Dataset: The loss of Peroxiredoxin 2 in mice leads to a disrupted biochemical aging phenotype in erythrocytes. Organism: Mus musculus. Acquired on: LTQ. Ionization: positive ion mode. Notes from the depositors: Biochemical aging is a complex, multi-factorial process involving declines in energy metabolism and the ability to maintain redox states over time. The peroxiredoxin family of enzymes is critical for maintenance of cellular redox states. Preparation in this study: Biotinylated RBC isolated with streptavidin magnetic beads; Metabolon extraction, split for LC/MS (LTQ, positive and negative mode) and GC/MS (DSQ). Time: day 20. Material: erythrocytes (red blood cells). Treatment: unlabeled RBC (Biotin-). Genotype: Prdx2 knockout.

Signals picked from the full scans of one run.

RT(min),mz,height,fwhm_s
5.31,436.9,6.3e4,3
5.31,458.1,6.2e4,3
5.31,477.2,6.1e4,2
5.31,273.2,5.7e4,10
5.31,234.1,5.2e4,22
5.31,481.6,5.0e4,2
5.31,750.3,4.3e4,11
5.31,800.3,4.1e4,4
5.31,311.2,3.8e4,3
5.31,723.1,3.5e4,9
5.31,343.2,3.1e4,6
5.31,403.3,2.6e4,14
5.31,491.8,2.3e4,5
5.31,509.2,1.6e4,3
5.31,816.3,1.5e4,4
5.31,771.4,1.5e4,4
5.31,189.1,1.4e4,10
5.31,964.4,1.3e4,3
5.31,707.7,1.2e4,5
5.31,657.0,1.2e4,6
5.32,257.2,6.2e4,4
5.32,827.4,3.9e4,3
5.32,729.8,3.7e4,3
5.32,416.2,3.6e4,5
5.32,793.3,3.5e4,8
5.32,415.2,3.3e4,3
5.32,373.3,2.9e4,18
5.32,294.1,2.6e4,5
5.32,694.9,2.1e4,8
5.32,733.4,1.9e4,11
5.32,779.4,1.9e4,3
5.32,773.1,1.8e4,5
5.32,877.6,1.8e4,6
5.32,742.4,1.3e4,8
5.32,116.1,1.0e4,3
5.32,828.5,5.3e4,2
5.32,226.3,2.3e4,10
5.32,704.0,2.3e4,2
5.32,457.2,2.1e4,7
5.32,342.0,1.9e4,3
